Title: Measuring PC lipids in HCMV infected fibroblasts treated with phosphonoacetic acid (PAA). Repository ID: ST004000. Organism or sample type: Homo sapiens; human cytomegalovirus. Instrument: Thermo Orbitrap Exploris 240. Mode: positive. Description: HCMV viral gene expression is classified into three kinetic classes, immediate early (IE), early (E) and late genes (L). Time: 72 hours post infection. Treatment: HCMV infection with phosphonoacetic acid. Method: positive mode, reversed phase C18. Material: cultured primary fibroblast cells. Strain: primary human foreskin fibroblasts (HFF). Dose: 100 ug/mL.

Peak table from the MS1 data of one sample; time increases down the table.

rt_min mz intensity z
27.62 562.4015 2.7e5 -
27.62 439.4620 2.0e5 -
27.62 219.1743 1.8e5 -
27.62 256.0460 1.6e5 -
27.62 506.3393 1.5e5 -
27.62 321.3151 1.2e5 -
27.62 283.2631 1.1e5 -
27.62 760.5846 9.5e4 -
27.63 548.3860 3.0e5 -
27.63 236.1727 6.2e4 -
27.65 1170.7443 1.9e5 1
27.65 214.2166 1.7e5 -
27.65 728.5614 8.6e4 -
27.66 488.8723 8.4e4 -
27.66 251.1641 8.2e4 -
27.66 248.0255 8.1e4 -
27.68 556.2545 2.1e5 1
27.68 765.5779 1.0e5 -
27.68 230.2114 1.0e5 -
27.68 518.3835 7.5e4 -
27.70 430.9135 3.1e5 -
27.70 492.8839 1.8e5 -
27.70 751.5614 8.0e4 -
27.70 240.2322 7.0e4 -
27.70 300.0722 6.8e4 -
27.70 440.4654 6.2e4 -
27.71 506.4199 2.3e5 -
27.71 356.9092 1.6e5 -
27.71 303.2254 1.6e5 -
27.71 566.8883 1.4e5 -
27.71 425.4462 1.3e5 -
27.71 262.1517 6.9e4 -
27.73 467.4933 3.6e5 1
27.73 453.4778 3.3e5 1
27.73 520.4359 2.2e5 -
27.73 628.8586 1.1e5 -
27.73 226.1994 8.6e4 -
27.73 732.5531 7.5e4 -
27.74 419.3157 3.1e5 1
27.74 388.3552 6.6e4 -
27.76 423.3257 2.2e5 -
27.76 368.3797 1.3e5 -
27.76 498.9009 7.7e4 -
27.78 338.2842 4.9e5 1
27.78 441.2976 1.1e5 -
27.78 634.8760 7.8e4 -
27.78 521.4390 7.4e4 -
27.81 962.6347 3.4e5 1
27.81 424.8967 2.0e5 -
27.81 696.8464 8.9e4 -
27.82 983.5651 9.5e4 1
27.82 1004.6824 9.1e4 1
27.84 317.2410 2.0e5 -
27.84 424.3293 6.7e4 -
27.84 1046.7287 6.5e4 -
27.84 445.1197 6.5e4 -
27.89 463.4259 1.2e5 -
27.92 288.9218 1.1e5 -
28.15 513.8425 5.4e5 -
28.33 408.7874 8.4e5 -
28.33 470.8119 6.6e5 -
28.33 511.8473 6.3e5 -
28.33 531.8533 3.7e5 -
28.33 379.0139 1.4e5 -
28.33 521.7723 1.4e5 -
28.33 350.9824 1.2e5 -
28.33 507.7933 1.2e5 -
28.33 393.0660 8.9e4 -
28.43 513.8424 9.7e4 -
28.64 513.8426 1.5e5 -
28.74 513.8424 3.8e5 -
28.95 485.8114 6.2e4 1
29.16 513.8425 9.0e4 -
29.34 513.8421 8.7e4 -
